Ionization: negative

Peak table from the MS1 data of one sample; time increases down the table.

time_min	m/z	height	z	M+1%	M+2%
13.72	925.194	4.1e0	-	-	-
13.72	737.422	2.1e1	-	-	-
13.72	206.974	1.0e1	-	-	-
13.73	178.869	7.1e0	-	-	-
13.75	128.928	7.1e0	-	-	-
13.76	170.838	2.7e1	-	-	-
13.76	741.474	1.8e1	-	-	-
13.76	161.863	8.1e0	-	-	-
13.76	195.807	7.1e0	-	-	-
13.76	477.199	4.1e0	-	-	-
13.77	485.287	4.2e1	-	-	-
13.77	174.862	1.6e1	-	-	-
13.78	125.928	2.0e1	-	-	-
13.78	325.183	2.5e1	-	-	-
13.78	406.273	1.0e1	-	-	-
13.78	577.612	3.0e0	-	-	-
13.79	200.858	2.0e1	-	-	-
13.79	134.993	8.1e0	-	-	-
13.79	162.838	8.1e0	-	-	-
13.80	174.833	1.3e1	-	-	-
13.80	738.413	6.1e0	-	-	-
13.81	170.834	3.0e1	-	-	-
13.82	263.179	6.1e0	-	-	-
13.83	405.276	2.1e1	-	-	-
13.83	183.855	8.1e0	-	-	-
13.85	832.541	3.0e0	-	-	-
13.86	737.409	1.6e1	-	-	-
13.86	217.855	1.0e1	-	-	-
13.87	353.198	2.3e1	-	-	-
13.87	118.925	1.6e1	-	-	-
13.88	134.894	3.7e1	-	-	-
13.89	447.249	2.0e1	-	-	-
13.89	174.831	1.2e1	-	-	-
13.89	129.936	6.1e0	-	-	-
13.89	120.900	5.1e0	-	-	-
13.89	172.835	2.6e1	-	-	-
13.90	1002.293	4.1e0	-	-	-
13.91	325.186	2.3e1	-	-	-
13.91	101.934	1.2e1	-	-	-
13.91	713.195	1.0e1	-	-	-
13.92	353.201	2.0e1	-	-	-
13.92	162.842	9.1e0	-	-	-
13.93	170.833	2.8e1	-	-	-
13.93	405.275	2.5e1	-	-	-
13.93	125.879	7.0e0	-	-	-
13.94	485.283	3.6e1	-	-	-
13.94	486.301	1.8e1	-	-	-
13.94	161.862	7.9e0	-	-	-
13.94	102.940	1.4e1	-	-	-
13.95	146.920	4.6e0	-	-	-
13.96	125.934	2.0e1	-	-	-
13.96	178.869	1.0e1	-	-	-
13.97	136.889	2.3e1	-	-	-
13.97	160.846	1.3e1	-	-	-
13.97	155.867	5.1e0	-	-	-
13.99	189.863	8.1e0	-	-	-
14.00	405.268	2.5e1	-	-	-
14.00	816.493	1.1e1	-	-	-
14.00	208.824	9.1e0	-	-	-
14.00	135.897	6.1e0	-	-	-
14.00	465.327	5.1e0	-	-	-
14.00	160.922	5.1e0	-	-	-
14.00	325.191	4.1e1	-	-	-
14.00	170.838	2.7e1	-	-	-
14.00	353.207	1.8e1	-	-	-
14.00	741.482	1.8e1	-	-	-
14.00	113.927	1.7e1	-	-	-
14.00	135.892	4.1e0	-	-	-
14.01	831.487	9.1e0	-	-	-
14.02	743.424	8.1e0	-	-	-
14.03	172.833	1.9e1	-	-	-
14.04	344.852	7.1e0	-	-	-
14.04	118.891	4.1e0	-	-	-
14.05	737.398	6.1e0	-	-	-
14.05	123.906	6.1e0	-	-	-
14.05	197.861	9.0e0	-	-	-
14.05	183.013	8.1e0	-	-	-
14.06	176.865	8.1e0	-	-	-
14.06	118.993	3.0e0	-	-	-
14.07	829.462	4.1e0	-	-	-
14.08	101.952	4.9e0	-	-	-
14.09	216.850	1.4e1	-	-	-
14.09	102.954	8.7e0	-	-	-
14.09	448.258	6.2e0	-	-	-
14.10	172.835	2.5e1	-	-	-
14.10	326.194	1.1e1	-	-	-
14.11	210.823	7.1e0	-	-	-
14.11	101.932	2.2e1	-	-	-
14.11	197.812	1.2e1	-	-	-
14.12	112.987	1.5e1	-	-	-
14.12	299.265	6.1e0	-	-	-
14.13	137.010	2.0e1	-	-	-
14.13	118.930	1.6e1	-	-	-
14.13	102.933	1.4e1	-	-	-
14.13	877.487	5.1e0	-	-	-
14.14	170.838	2.1e1	-	-	-
14.14	125.875	7.1e0	-	-	-
14.15	199.853	3.8e1	-	-	-
14.15	405.271	2.7e1	-	-	-
14.15	326.194	1.1e1	-	-	-
